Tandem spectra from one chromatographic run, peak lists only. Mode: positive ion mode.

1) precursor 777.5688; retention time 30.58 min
ProductMz: 708.520; 718.850; 503.365; 740.067; 722.944; 730.648; 724.298; 604.335; 572.561; 691.702; 709.814; 717.080; 592.732; 496.919; 693.054; 553.667; 717.741; 589.452; 668.451; 578.451; 565.374; 661.481; 716.266; 236.957; 348.425; 243.034; 356.988; 613.336
height: 100; 97; 84; 53; 52; 49; 49; 47; 45; 44; 44; 41; 40; 36; 32; 31; 29; 27; 25; 25; 23; 23; 23; 22; 22; 22; 22; 21

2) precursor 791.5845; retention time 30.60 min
ProductMz: 745.702; 619.469; 521.178; 672.523; 674.751; 666.368; 511.425; 705.434; 472.150; 701.091; 755.123; 732.164; 703.758; 724.251; 690.693; 722.190; 604.173; 522.656; 595.324; 675.980; 606.576; 685.288; 625.042; 536.660; 753.291; 603.626; 325.177; 365.880
height: 100; 86; 69; 52; 51; 51; 49; 47; 46; 41; 39; 38; 35; 34; 33; 32; 32; 26; 23; 23; 23; 23; 23; 22; 22; 21; 20; 19

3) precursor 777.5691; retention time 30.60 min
ProductMz: 668.544; 660.376; 731.670; 281.242; 550.634; 640.966; 635.385; 593.056; 719.228; 702.389; 525.514; 436.175; 703.498; 568.497; 722.619; 709.627; 496.244; 648.568; 432.193; 641.697; 633.538; 476.205; 362.408; 523.503; 251.128; 741.615; 659.551; 615.440
height: 100; 88; 76; 65; 65; 58; 48; 37; 37; 35; 32; 30; 26; 26; 26; 25; 24; 24; 22; 22; 21; 21; 20; 19; 18; 18; 17; 17

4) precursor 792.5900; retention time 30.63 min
ProductMz: 751.422; 733.048; 665.016; 444.021; 724.525; 733.609; 674.775; 606.169; 705.471; 667.075; 292.142; 735.565; 676.461; 438.136; 536.555; 674.078; 665.535; 738.339; 624.287; 520.991; 546.442; 545.655; 521.650; 725.568; 675.318; 519.543; 496.914; 657.374
height: 100; 68; 63; 58; 56; 56; 52; 40; 39; 37; 37; 32; 30; 30; 25; 25; 25; 24; 22; 20; 20; 19; 18; 16; 16; 16; 15; 14

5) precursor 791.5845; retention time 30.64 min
ProductMz: 521.427; 723.447; 731.432; 545.381; 654.918; 520.636; 641.511; 597.259; 612.722; 722.140; 516.819; 481.201; 688.131; 537.721; 619.347; 732.622; 548.725; 753.073; 730.513; 673.243; 488.418; 749.169; 488.994; 554.193; 350.370; 484.366; 546.426; 674.884
height: 100; 79; 59; 50; 39; 37; 35; 35; 30; 29; 23; 22; 20; 19; 19; 18; 17; 17; 16; 15; 15; 15; 15; 14; 14; 13; 13; 13

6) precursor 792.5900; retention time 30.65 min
ProductMz: 674.762; 723.476; 490.694; 685.169; 588.787; 751.558; 473.451; 708.196; 673.077; 700.836; 753.846; 581.315; 641.120; 734.544; 676.585; 776.866; 549.648; 635.911; 488.763; 592.201; 606.866; 608.864; 745.567; 722.669; 369.288; 735.376; 676.026; 666.442
height: 100; 55; 55; 50; 45; 44; 44; 37; 35; 35; 33; 31; 30; 30; 28; 28; 25; 25; 24; 24; 22; 21; 20; 20; 19; 19; 18; 17

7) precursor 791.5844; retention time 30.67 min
ProductMz: 691.488; 664.664; 734.274; 738.209; 493.557; 545.469; 752.741; 521.529; 706.332; 491.779; 685.667; 631.692; 675.305; 605.197; 609.321; 463.448; 598.871; 440.033; 637.253; 732.585; 613.130; 749.459; 707.537; 430.779; 665.837; 514.284; 293.111; 397.362
height: 100; 98; 97; 86; 68; 65; 59; 58; 56; 53; 52; 49; 48; 43; 42; 41; 40; 39; 39; 37; 36; 35; 34; 34; 31; 30; 24; 24

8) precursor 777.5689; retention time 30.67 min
ProductMz: 640.920; 724.406; 580.392; 718.096; 718.644; 598.154; 692.839; 730.696; 711.316; 719.498; 747.306; 708.176; 707.616; 504.650; 613.179; 662.114; 521.172; 714.944; 593.662; 668.077; 739.539; 601.670; 503.875; 639.458; 461.073; 368.865; 675.276; 501.296
height: 100; 86; 64; 53; 43; 39; 37; 37; 36; 33; 33; 31; 25; 24; 24; 24; 23; 22; 22; 20; 19; 19; 19; 18; 17; 15; 14; 14

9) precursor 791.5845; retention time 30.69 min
ProductMz: 733.511; 722.773; 763.665; 344.325; 723.886; 754.367; 397.746; 675.712; 706.623; 624.258; 629.548; 529.446; 654.668; 731.467; 745.079; 670.561; 732.266; 711.914; 586.743; 610.562; 708.285; 413.060; 652.986; 367.253; 520.128; 688.323; 671.410; 612.699
height: 100; 70; 63; 50; 48; 46; 38; 37; 37; 37; 37; 37; 36; 36; 28; 28; 28; 27; 27; 25; 25; 23; 23; 22; 20; 17; 17; 16

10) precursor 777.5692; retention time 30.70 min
ProductMz: 720.082; 724.315; 492.493; 668.434; 687.232; 671.639; 551.713; 736.494; 575.188; 400.016; 343.150; 503.545; 674.369; 339.412; 650.350; 606.955; 546.664; 533.866; 544.931; 470.992; 739.819; 731.119; 508.530; 428.929; 730.329; 359.981; 356.192; 504.116
height: 100; 78; 57; 55; 54; 52; 47; 46; 42; 40; 38; 31; 31; 31; 29; 28; 28; 28; 26; 25; 23; 22; 21; 21; 21; 20; 17; 17

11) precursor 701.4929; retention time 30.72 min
ProductMz: 701.501; 683.469; 657.520; 665.476; 666.544; 658.483; 591.425; 592.297; 558.397; 655.475; 457.451; 659.458; 518.260; 684.487; 600.265; 475.503; 639.493; 574.533; 542.081; 486.925; 681.585; 584.514; 541.349; 532.398; 644.395; 557.584; 642.738; 640.598
height: 100; 51; 31; 27; 16; 15; 13; 8; 8; 6; 6; 6; 6; 6; 5; 5; 5; 5; 5; 4; 4; 4; 4; 4; 4; 4; 3; 3

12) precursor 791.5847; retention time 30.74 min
ProductMz: 545.481; 313.372; 755.014; 734.545; 701.304; 285.198; 427.268; 634.322; 472.146; 340.984; 518.512; 440.221; 654.665; 453.849; 674.580; 744.350; 755.920; 731.336; 713.422; 361.321; 676.461; 491.434; 658.110; 638.590; 675.701; 707.446; 499.301; 647.242
height: 100; 64; 57; 52; 48; 40; 39; 35; 34; 33; 33; 32; 31; 31; 30; 30; 28; 28; 26; 25; 23; 23; 22; 21; 21; 20; 19; 19

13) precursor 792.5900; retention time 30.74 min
ProductMz: 734.460; 724.517; 751.237; 723.801; 674.411; 493.416; 745.778; 705.762; 675.354; 649.848; 423.396; 685.371; 620.478; 508.565; 515.081; 737.760; 715.333; 723.091; 648.419; 492.779; 452.378; 469.419; 558.693; 597.944; 645.203; 677.027; 655.194; 520.613
height: 100; 91; 73; 54; 51; 50; 48; 45; 44; 43; 42; 37; 37; 36; 36; 31; 31; 28; 25; 24; 20; 19; 18; 18; 18; 17; 17; 16

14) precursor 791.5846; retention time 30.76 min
ProductMz: 361.188; 745.341; 733.344; 521.964; 556.593; 604.344; 562.243; 631.826; 598.746; 654.988; 663.904; 606.243; 536.929; 666.146; 743.401; 548.498; 550.206; 676.430; 750.315; 573.170; 674.038; 602.331; 722.818; 649.286; 485.445; 717.552; 664.625; 723.450
height: 100; 85; 81; 78; 70; 64; 61; 60; 58; 57; 57; 55; 53; 47; 43; 38; 38; 38; 37; 36; 36; 36; 35; 34; 33; 29; 29; 28

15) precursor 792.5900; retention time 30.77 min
ProductMz: 676.558; 734.035; 733.488; 522.160; 656.604; 705.699; 756.656; 745.131; 654.755; 520.995; 622.036; 304.830; 748.651; 724.324; 493.529; 734.840; 729.481; 559.242; 608.787; 555.359; 549.458; 647.740; 610.498; 701.377; 606.363; 707.203; 633.995; 751.207
height: 100; 77; 76; 61; 56; 52; 43; 39; 37; 34; 29; 29; 27; 27; 26; 25; 23; 22; 21; 19; 17; 17; 16; 16; 16; 15; 15; 14

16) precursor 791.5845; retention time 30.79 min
ProductMz: 722.519; 545.516; 435.673; 655.080; 673.928; 734.501; 749.063; 707.342; 647.060; 585.999; 744.961; 463.331; 724.478; 672.551; 521.455; 637.489; 434.056; 572.497; 671.655; 519.666; 738.255; 458.709; 666.647; 624.201; 705.125; 505.452; 274.048; 664.042
height: 100; 59; 56; 51; 42; 41; 39; 36; 32; 31; 29; 27; 26; 26; 26; 25; 24; 24; 24; 24; 23; 23; 20; 18; 18; 17; 15; 15

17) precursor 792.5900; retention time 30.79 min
ProductMz: 745.820; 655.171; 545.528; 643.230; 724.773; 735.071; 656.662; 664.748; 674.969; 763.135; 551.324; 657.323; 441.486; 673.868; 671.370; 670.338; 629.095; 596.783; 546.458; 606.691; 487.365; 520.638; 673.140; 449.861; 362.378; 747.615; 708.060; 732.967
height: 100; 91; 77; 69; 68; 58; 46; 45; 45; 37; 37; 32; 31; 31; 30; 28; 25; 21; 20; 19; 18; 18; 16; 15; 15; 15; 14; 14

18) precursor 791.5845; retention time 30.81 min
ProductMz: 722.681; 731.475; 732.899; 745.534; 546.550; 744.470; 722.097; 754.711; 755.549; 605.992; 559.365; 736.367; 545.482; 707.096; 756.625; 565.358; 678.505; 752.004; 639.369; 489.212; 674.457; 748.376; 360.044; 665.537; 672.956; 521.327; 727.447; 675.027
height: 100; 61; 39; 37; 24; 22; 21; 21; 21; 20; 16; 16; 14; 13; 12; 12; 12; 12; 11; 11; 9; 9; 8; 8; 8; 8; 8; 7

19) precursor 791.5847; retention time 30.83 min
ProductMz: 546.546; 739.681; 746.502; 744.554; 675.304; 732.445; 607.081; 575.846; 723.002; 665.681; 521.599; 751.502; 708.368; 623.709; 754.501; 545.320; 705.127; 707.529; 669.420; 738.383; 608.191; 226.117; 749.297; 519.507; 486.555; 750.282; 682.439; 659.282
height: 100; 94; 88; 81; 78; 73; 71; 69; 62; 59; 48; 47; 43; 42; 41; 37; 36; 33; 32; 30; 28; 27; 22; 21; 20; 17; 17; 17

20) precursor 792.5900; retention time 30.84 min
ProductMz: 751.611; 734.132; 588.416; 604.984; 631.619; 705.459; 745.716; 738.136; 667.112; 513.069; 611.478; 724.671; 775.893; 459.076; 656.960; 676.831; 577.644; 594.812; 665.844; 650.410; 547.596; 576.441; 600.758; 707.500; 586.859; 433.907; 674.614; 760.218
height: 100; 92; 89; 68; 66; 49; 46; 42; 41; 40; 40; 38; 33; 33; 31; 28; 27; 25; 24; 23; 23; 21; 21; 21; 21; 19; 18; 15

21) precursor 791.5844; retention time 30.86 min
ProductMz: 585.292; 755.983; 673.256; 744.883; 731.992; 605.398; 675.739; 614.480; 732.492; 654.373; 663.998; 763.650; 597.607; 749.453; 587.774; 519.614; 724.784; 676.389; 545.865; 634.047; 577.786; 430.857; 483.367; 754.557; 704.608; 545.288; 256.038; 436.466
height: 100; 94; 73; 50; 38; 37; 36; 32; 30; 29; 28; 27; 25; 24; 23; 22; 22; 19; 18; 18; 17; 16; 15; 15; 13; 13; 12; 11

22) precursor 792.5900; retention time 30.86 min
ProductMz: 657.184; 751.161; 724.883; 588.393; 587.522; 611.770; 733.801; 674.359; 745.133; 660.362; 707.636; 535.804; 734.450; 452.239; 664.061; 738.333; 665.112; 623.255; 497.125; 723.005; 699.616; 605.044; 331.037; 580.691; 537.532; 756.629; 596.708; 507.383
height: 100; 94; 86; 84; 82; 80; 76; 72; 70; 56; 55; 54; 52; 50; 44; 32; 32; 31; 31; 28; 27; 25; 24; 22; 21; 20; 16; 16

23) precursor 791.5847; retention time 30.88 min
ProductMz: 722.632; 654.551; 664.456; 745.365; 733.668; 754.611; 724.547; 493.150; 749.228; 647.471; 619.359; 460.827; 273.312; 604.484; 655.316; 728.675; 430.871; 691.526; 660.590; 730.779; 650.368; 755.127; 285.036; 637.578; 707.503; 755.709; 601.547; 736.195
height: 100; 55; 50; 46; 41; 39; 38; 30; 28; 27; 25; 21; 21; 21; 20; 19; 19; 18; 18; 18; 18; 17; 15; 15; 13; 12; 12; 12

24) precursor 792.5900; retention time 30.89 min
ProductMz: 724.652; 745.774; 665.400; 655.923; 751.517; 731.343; 705.068; 673.933; 639.391; 651.554; 675.268; 755.591; 658.236; 637.106; 739.618; 691.393; 706.870; 663.292; 717.370; 588.575; 514.496; 738.549; 735.943; 614.113; 566.541; 734.608; 698.140; 749.891
height: 100; 55; 54; 50; 48; 47; 46; 42; 39; 38; 31; 30; 28; 28; 27; 27; 26; 24; 19; 19; 19; 18; 17; 16; 15; 15; 15; 14

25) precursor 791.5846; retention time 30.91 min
ProductMz: 722.467; 733.634; 589.458; 672.756; 718.462; 558.261; 738.245; 629.355; 521.587; 674.236; 752.334; 526.872; 673.319; 666.467; 492.469; 708.467; 525.326; 746.148; 711.410; 262.246; 612.345; 621.424; 603.534; 675.156; 359.213; 741.278; 755.199; 647.612
height: 100; 47; 47; 46; 43; 33; 31; 29; 29; 24; 23; 23; 20; 20; 20; 20; 17; 16; 14; 13; 13; 13; 10; 10; 9; 9; 9; 8

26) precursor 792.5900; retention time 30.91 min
ProductMz: 724.773; 706.888; 723.817; 609.796; 651.044; 745.785; 728.858; 568.226; 747.099; 735.230; 459.141; 504.990; 654.807; 666.840; 701.705; 301.162; 717.040; 707.917; 679.205; 733.456; 313.278; 595.301; 624.360; 751.402; 676.371; 560.538; 734.288; 594.222
height: 100; 86; 81; 80; 73; 72; 57; 57; 56; 45; 38; 38; 36; 36; 34; 30; 28; 28; 28; 27; 26; 25; 24; 23; 20; 20; 19; 19

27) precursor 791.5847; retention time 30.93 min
ProductMz: 327.061; 689.840; 722.296; 754.826; 710.506; 705.618; 648.645; 607.469; 675.306; 606.386; 732.537; 703.139; 759.486; 681.541; 755.378; 745.573; 665.211; 736.824; 744.846; 491.447; 556.793; 655.783; 521.533; 649.449; 563.502; 698.876; 384.360; 604.942
height: 100; 95; 68; 64; 54; 49; 46; 39; 39; 39; 38; 36; 34; 32; 27; 26; 25; 25; 25; 23; 22; 21; 21; 19; 18; 17; 17; 16

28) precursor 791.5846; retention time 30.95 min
ProductMz: 518.521; 722.744; 723.625; 673.659; 672.617; 732.621; 614.792; 545.506; 655.866; 717.318; 676.702; 608.659; 658.538; 321.334; 692.279; 356.198; 738.625; 516.543; 674.707; 750.704; 586.708; 491.552; 710.538; 637.709; 704.547; 666.939; 405.796; 602.613
height: 100; 98; 75; 71; 59; 52; 51; 49; 39; 39; 34; 30; 29; 29; 28; 27; 27; 24; 23; 21; 21; 19; 19; 18; 17; 16; 16; 16

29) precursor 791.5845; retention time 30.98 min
ProductMz: 744.633; 654.742; 722.865; 554.374; 658.921; 523.202; 663.155; 587.076; 295.737; 597.290; 724.589; 738.593; 660.404; 723.589; 604.154; 304.308; 732.236; 662.424; 573.740; 608.422; 361.285; 545.453; 458.453; 452.287; 473.039; 731.702; 746.535; 314.865
height: 100; 96; 77; 60; 50; 46; 45; 41; 40; 38; 34; 32; 32; 31; 29; 29; 28; 26; 24; 24; 21; 19; 18; 17; 17; 16; 16; 16

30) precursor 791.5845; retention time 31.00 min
ProductMz: 545.335; 660.534; 586.799; 399.178; 577.239; 247.265; 707.567; 347.299; 684.392; 390.937; 587.510; 733.309; 747.232; 558.615; 503.469; 701.544; 674.394; 536.569; 620.071; 745.092; 678.707; 629.738; 246.126; 639.033; 681.712; 675.993; 603.802; 685.466
height: 100; 69; 64; 60; 59; 48; 47; 46; 45; 43; 39; 38; 38; 37; 36; 33; 32; 31; 29; 29; 26; 25; 25; 24; 23; 22; 19; 17

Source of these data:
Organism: Thalassiosira pseudonana
Instrument: Thermo Scientific LTQ FT Ultra
Study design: The study characterizes dissolved organic matter produced by the diatom Thalassiosira pseudonana using untargeted metabolomics. It profiles both intracellular (endo) and extracellular (exo) metabolites.
Method: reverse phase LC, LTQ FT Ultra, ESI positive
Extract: 90:10 water:acetonitrile
Dataset: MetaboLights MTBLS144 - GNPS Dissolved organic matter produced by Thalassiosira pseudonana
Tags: Thalassiosira pseudonana
